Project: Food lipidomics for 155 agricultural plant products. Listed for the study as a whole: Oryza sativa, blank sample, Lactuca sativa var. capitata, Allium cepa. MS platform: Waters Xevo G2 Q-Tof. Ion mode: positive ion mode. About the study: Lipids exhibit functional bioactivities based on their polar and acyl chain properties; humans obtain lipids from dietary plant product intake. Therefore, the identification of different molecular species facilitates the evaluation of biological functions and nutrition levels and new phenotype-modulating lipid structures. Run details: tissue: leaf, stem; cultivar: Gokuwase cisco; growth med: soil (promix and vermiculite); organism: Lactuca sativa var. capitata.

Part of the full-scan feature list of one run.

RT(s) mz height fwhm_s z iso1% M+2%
411 758.5905 1.2e3 2 - - -
411 537.5071 1.1e3 2 - - -
411 594.4671 9.8e2 1 - - -
411 756.5504 8.3e2 10 1 54 -
411 1036.8390 5.3e2 1 - - -
411 681.6067 5.0e2 3 - - -
411 786.5779 4.3e2 1 - - -
411 716.5232 4.1e2 2 - - -
411 453.4610 3.2e2 3 - - -
411 885.7371 2.8e2 5 - - -
411 169.1331 6.5e2 7 - - -
411 1445.9657 5.7e2 2 - - -
411 1467.9694 5.7e2 3 - - -
411 923.7060 5.0e2 1 - - -
411 551.4287 4.9e2 12 - - -
411 1469.9322 3.6e2 1 1 75 -
411 886.5263 3.2e2 4 - - -
411 842.6581 3.1e2 6 - - -
411 906.2532 7.0e2 4 1 63 95
411 780.5402 7.0e2 5 - - -
411 1078.8601 6.9e2 5 - - -
411 682.6040 6.0e2 2 - - -
411 637.5882 5.6e2 3 - - -
411 171.1464 4.9e2 9 - - -
411 612.4942 3.9e2 4 - - -
411 885.5593 3.8e2 3 - - -
411 908.5452 3.7e2 7 - - -
411 631.5937 3.6e2 3 - - -
412 871.6947 1.3e3 4 - - -
412 681.6212 9.4e2 7 1 53 -
412 595.4868 8.1e2 4 - - -
412 900.7443 6.2e2 3 - - -
412 907.7898 4.2e2 4 - - -
412 885.5779 3.5e2 5 - - -
413 1463.9664 8.4e2 7 - - -
413 1448.9775 5.6e2 5 - - -
413 924.7168 4.6e2 3 - - -
413 1438.9801 4.4e2 4 - - -
413 409.3897 6.2e2 5 - - -
413 760.5872 5.8e2 8 - - -
413 1039.7779 4.4e2 5 - - -
413 566.5469 4.4e2 5 - - -
413 723.7251 3.5e2 5 - - -
413 896.6912 3.2e2 4 - - -
414 923.6937 1.2e3 3 - - -
414 486.7711 1.2e3 4 2 55 -
414 972.5330 1.1e3 5 1 43 -
414 868.6568 9.7e2 3 - - -
414 690.5143 8.0e2 5 - - -
414 582.5763 6.8e2 8 - - -
414 723.6886 6.0e2 5 - - -
414 865.7594 4.7e2 2 - - -
414 870.5991 3.6e2 3 - - -
414 485.7668 1.4e3 5 2 34 -
414 486.7652 9.7e2 4 2 69 -
414 557.5369 9.2e2 3 - - -
414 848.7313 8.9e2 3 - - -
414 297.2617 5.8e2 3 - - -
414 688.4905 4.9e2 9 - - -
415 903.5532 9.9e2 5 - - -
415 722.7037 9.9e2 5 - - -
415 1463.9910 9.2e2 8 - - -
415 970.5257 8.1e2 3 - - -
415 563.5836 5.8e2 4 - - -
415 904.0330 4.7e2 3 - - -
415 1051.8884 4.2e2 7 - - -
415 485.7725 8.8e2 3 - - -
415 1447.9818 7.8e2 8 - - -
415 907.5029 5.6e2 7 - - -
415 549.5233 5.3e2 3 - - -
415 520.5241 4.9e2 3 - - -
415 750.6173 3.7e2 4 - - -
415 554.4455 3.6e2 5 - - -
415 1470.9553 3.1e2 6 1 94 -
416 759.5676 9.0e2 7 - - -
416 808.5428 5.3e2 4 - - -
417 975.8237 6.0e2 4 - - -
417 1011.8203 5.2e2 2 - - -
417 628.5916 4.5e2 5 - - -
417 575.4928 3.4e2 3 - - -
417 894.5502 1.0e3 8 - - -
417 900.7378 5.5e2 2 - - -
417 784.5505 4.9e2 3 1 64 -
417 149.0200 1.0e3 2 - - -
417 690.5045 7.6e2 9 1 32 -
417 783.5726 4.7e2 7 - - -
417 338.3377 3.8e2 4 - - -
417 1053.9067 3.2e2 4 - - -
417 888.5607 2.9e2 3 - - -
418 866.6476 1.2e3 2 - - -
418 844.6226 5.4e2 2 - - -
418 167.0323 4.6e2 1 - - -
418 1461.9546 4.3e2 2 - - -
418 886.7316 7.2e2 4 - - -
418 582.5969 5.5e2 4 - - -
418 549.5308 4.8e2 5 - - -
418 536.4966 4.7e2 3 - - -
418 409.3767 4.1e2 2 - - -
418 1060.8419 4.1e2 4 - - -
418 183.1476 4.0e2 5 - - -
418 654.6445 3.8e2 4 - - -
418 786.5907 3.6e2 1 - - -
418 850.5836 3.5e2 4 - - -
418 812.6499 3.2e2 3 - - -
418 1462.9871 1.1e3 6 - - -
418 519.5167 8.9e2 2 - - -
418 747.6135 8.5e2 5 - - -
418 147.9307 6.6e2 3 - - -
418 975.8377 4.1e2 2 - - -
418 624.6253 3.6e2 2 - - -
418 888.7232 3.5e2 5 - - -
418 886.7518 1.1e3 6 1 57 -
418 714.5039 9.7e2 22 - - -
418 847.2993 6.8e2 2 - - -
418 874.7328 5.2e2 3 - - -
418 569.4348 3.0e2 6 - - -
419 190.9573 6.9e2 4 - - -
419 565.5563 6.1e2 9 - - -
419 769.7065 5.1e2 1 - - -
419 629.5867 4.9e2 1 - - -
419 627.5756 4.0e2 2 - - -
419 597.4814 3.1e2 4 - - -
419 898.7219 1.6e3 7 1 62 -
419 782.5588 1.1e3 2 - - -
419 712.4740 1.1e3 2 - - -
419 581.5754 1.0e3 2 - - -
419 780.5547 9.8e2 6 - - -
419 637.6185 9.4e2 6 - - -
419 1467.0230 9.1e2 4 - - -
419 551.4226 7.3e2 4 - - -
419 550.5308 4.4e2 2 - - -
419 607.6024 6.3e2 3 - - -
419 681.6138 5.1e2 2 - - -
419 907.5387 5.0e2 1 - - -
419 1462.9429 4.6e2 5 - - -
419 715.5016 4.2e2 1 - - -
419 550.4249 4.1e2 6 - - -
419 808.5529 4.0e2 9 - - -
419 846.2762 3.7e2 3 - - -
419 900.5263 2.9e2 1 2 86 -
420 391.2862 1.2e3 13 - - -
420 893.5480 1.0e3 2 - - -
420 638.6000 9.0e2 1 - - -
420 147.9349 8.4e2 2 - - -
420 536.5185 6.3e2 4 - - -
420 690.5173 6.0e2 3 - - -
420 899.7521 5.5e2 3 - - -
420 848.2986 5.3e2 3 - - -
420 690.4919 4.9e2 2 - - -
420 207.1582 4.2e2 4 - - -
420 445.3661 3.9e2 2 - - -
420 768.7089 1.5e3 3 1 43 -
420 872.7162 1.1e3 6 - - -
420 895.5483 7.6e2 6 - - -
420 750.6293 6.0e2 2 - - -
420 1012.8596 5.1e2 2 - - -
420 1469.9821 5.0e2 4 - - -
420 844.6036 4.1e2 7 - - -
420 697.4791 3.3e2 12 - - -
420 149.9305 8.0e2 7 - - -
420 188.9579 7.6e2 1 - - -
420 892.5446 6.6e2 5 - - -
420 589.5865 5.8e2 5 - - -
420 801.7549 4.1e2 3 - - -
420 612.4986 4.0e2 4 - - -
420 783.5463 3.8e2 4 - - -
420 552.4323 1.1e3 7 - - -
420 894.5484 8.2e2 7 - - -
420 561.5672 6.9e2 2 1 52 -
420 884.7171 6.8e2 4 - - -
420 900.7588 6.7e2 5 - - -
420 551.4325 6.6e2 12 - - -
420 1449.9768 4.0e2 3 - - -
420 608.6080 3.3e2 5 - - -
421 784.5704 7.7e2 11 - - -
421 169.1327 6.3e2 4 - - -
421 392.2796 3.6e2 2 - - -
421 715.5184 3.1e2 7 - - -
421 537.4449 1.2e3 4 - - -
421 552.4424 6.0e2 6 - - -
421 1467.9698 5.8e2 10 - - -
421 764.6977 3.9e2 5 - - -
421 550.5169 3.6e2 5 - - -
421 1052.9089 3.2e2 3 - - -
422 748.6135 1.5e3 5 - - -
422 855.5029 9.0e2 6 - - -
422 578.5955 4.5e2 7 - - -
422 1447.9830 3.0e2 5 - - -
423 580.5730 1.3e3 3 - - -
423 596.4899 7.2e2 17 - - -
423 865.7271 4.5e2 5 - - -
423 871.6903 4.3e2 7 - - -
423 713.6603 3.6e2 3 - - -
423 778.5520 3.6e2 8 - - -
424 1467.0051 1.5e3 9 - - -
424 890.7289 7.0e2 4 - - -
424 916.5274 4.7e2 5 - - -
424 1440.9804 4.5e2 7 - - -
424 1466.0498 3.9e2 5 - - -
424 149.0264 3.5e2 14 - - -
